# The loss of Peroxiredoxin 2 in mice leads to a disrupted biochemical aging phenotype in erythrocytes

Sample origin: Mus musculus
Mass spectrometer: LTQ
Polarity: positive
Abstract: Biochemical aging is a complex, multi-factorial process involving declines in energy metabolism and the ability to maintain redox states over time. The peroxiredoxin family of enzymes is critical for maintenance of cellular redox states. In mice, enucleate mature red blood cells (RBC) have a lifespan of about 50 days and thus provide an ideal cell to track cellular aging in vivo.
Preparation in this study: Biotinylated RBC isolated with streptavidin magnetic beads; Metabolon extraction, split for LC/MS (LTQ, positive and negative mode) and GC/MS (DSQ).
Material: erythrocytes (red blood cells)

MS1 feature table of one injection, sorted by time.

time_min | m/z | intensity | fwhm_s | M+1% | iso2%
5.30 | 294.2 | 3.9e4 | 4 | - | -
5.30 | 839.7 | 3.1e4 | 3 | - | -
5.30 | 578.9 | 3.0e4 | 3 | - | -
5.30 | 832.1 | 2.8e4 | 5 | - | -
5.30 | 573.3 | 2.7e4 | 4 | - | -
5.30 | 406.6 | 2.6e4 | 3 | - | -
5.30 | 491.6 | 2.4e4 | 2 | - | -
5.30 | 745.3 | 2.4e4 | 4 | - | -
5.30 | 612.3 | 2.3e4 | 7 | - | -
5.30 | 518.1 | 2.1e4 | 7 | - | -
5.30 | 576.2 | 2.0e4 | 4 | - | -
5.30 | 707.8 | 1.9e4 | 6 | - | -
5.30 | 514.2 | 1.4e4 | 5 | - | -
5.30 | 833.0 | 3.3e4 | 2 | - | -
5.30 | 809.3 | 3.1e4 | 2 | - | -
5.30 | 710.7 | 2.7e4 | 7 | - | -
5.30 | 519.3 | 2.4e4 | 6 | - | -
5.30 | 658.3 | 2.0e4 | 5 | - | -
5.30 | 765.6 | 2.0e4 | 7 | - | -
5.30 | 799.8 | 1.7e4 | 4 | - | -
5.30 | 689.1 | 1.7e4 | 4 | - | -
5.30 | 564.5 | 1.4e4 | 3 | - | -
5.30 | 803.4 | 1.3e4 | 6 | - | -
5.30 | 693.4 | 1.2e4 | 3 | - | -
5.31 | 723.0 | 5.2e4 | 4 | - | -
5.31 | 806.2 | 2.8e4 | 2 | - | -
5.31 | 415.6 | 2.3e4 | 6 | - | -
5.31 | 520.4 | 1.9e4 | 6 | - | -
5.31 | 704.4 | 1.9e4 | 5 | - | -
5.31 | 461.3 | 1.9e4 | 3 | - | -
5.31 | 708.9 | 1.7e4 | 3 | - | -
5.31 | 739.8 | 1.6e4 | 5 | - | -
5.31 | 876.7 | 1.6e4 | 7 | - | -
5.31 | 802.6 | 1.4e4 | 3 | - | -
5.31 | 585.4 | 1.4e4 | 4 | - | -
5.31 | 822.6 | 1.1e4 | 4 | - | -
5.31 | 727.9 | 5.6e4 | 2 | - | -
5.31 | 393.2 | 3.9e4 | 15 | - | -
5.31 | 315.2 | 3.6e4 | 14 | - | -
5.31 | 742.4 | 3.3e4 | 3 | - | -
5.31 | 731.2 | 2.9e4 | 4 | - | -
5.31 | 828.1 | 2.5e4 | 4 | - | -
5.31 | 826.4 | 2.4e4 | 4 | - | -
5.31 | 825.1 | 2.3e4 | 4 | - | -
5.31 | 691.1 | 1.8e4 | 4 | - | -
5.31 | 607.5 | 1.8e4 | 2 | - | -
5.31 | 508.3 | 1.8e4 | 3 | - | -
5.31 | 663.3 | 1.7e4 | 3 | - | -
5.31 | 702.0 | 1.6e4 | 4 | - | -
5.31 | 504.2 | 1.5e4 | 8 | - | -
5.31 | 220.2 | 1.4e4 | 5 | - | -
5.31 | 590.1 | 1.4e4 | 4 | - | -
5.31 | 588.4 | 1.3e4 | 4 | - | -
5.31 | 620.1 | 1.3e4 | 6 | - | -
5.31 | 252.2 | 1.1e4 | 2 | - | -
5.32 | 610.2 | 5.7e4 | 10 | - | -
5.32 | 244.1 | 5.7e4 | 7 | - | -
5.32 | 256.2 | 5.0e4 | 6 | - | -
5.32 | 480.1 | 4.3e4 | 2 | - | -
5.32 | 532.3 | 3.5e4 | 2 | - | -
5.32 | 416.3 | 3.4e4 | 6 | - | -
5.32 | 195.1 | 3.2e4 | 10 | - | -
5.32 | 577.3 | 2.7e4 | 2 | - | -
5.32 | 467.2 | 2.7e4 | 7 | - | -
5.32 | 696.9 | 2.6e4 | 5 | - | -
5.32 | 253.3 | 2.6e4 | 7 | - | -
5.32 | 742.0 | 2.2e4 | 4 | - | -
5.32 | 578.1 | 2.2e4 | 5 | - | -
5.32 | 641.4 | 2.2e4 | 4 | - | -
5.32 | 778.7 | 2.1e4 | 5 | - | -
5.32 | 493.3 | 1.6e4 | 4 | - | -
5.32 | 581.6 | 1.1e4 | 2 | - | -
5.33 | 522.8 | 5.0e4 | 3 | - | -
5.33 | 729.7 | 4.8e4 | 3 | - | -
5.33 | 509.5 | 2.9e4 | 3 | - | -
5.33 | 630.6 | 2.9e4 | 4 | - | -
5.33 | 734.5 | 2.5e4 | 13 | - | -
5.33 | 212.2 | 2.3e4 | 14 | - | -
5.33 | 254.2 | 2.1e4 | 9 | - | -
5.33 | 250.2 | 1.8e4 | 5 | - | -
5.33 | 188.1 | 1.7e4 | 16 | - | -
5.33 | 525.2 | 1.7e4 | 4 | - | -
5.33 | 587.5 | 1.5e4 | 2 | - | -
5.33 | 650.4 | 1.4e4 | 7 | - | -
5.33 | 597.6 | 1.4e4 | 3 | - | -
5.33 | 692.3 | 1.3e4 | 3 | - | -
5.33 | 189.1 | 1.0e4 | 10 | - | -
5.34 | 510.3 | 4.8e4 | 3 | - | -
5.34 | 574.3 | 4.0e4 | 2 | - | -
5.34 | 408.0 | 3.8e4 | 3 | - | -
5.34 | 511.4 | 3.6e4 | 2 | - | -
5.34 | 818.5 | 2.9e4 | 5 | - | -
5.34 | 761.9 | 2.7e4 | 2 | - | -
5.34 | 160.3 | 2.6e4 | 5 | - | -
5.34 | 681.2 | 2.5e4 | 4 | - | -
5.34 | 509.1 | 1.6e4 | 3 | - | -
5.34 | 764.2 | 1.5e4 | 3 | - | -
5.34 | 132.2 | 1.3e4 | 4 | - | -
5.34 | 378.2 | 5.3e4 | 5 | - | -
5.34 | 388.2 | 4.2e4 | 6 | - | -
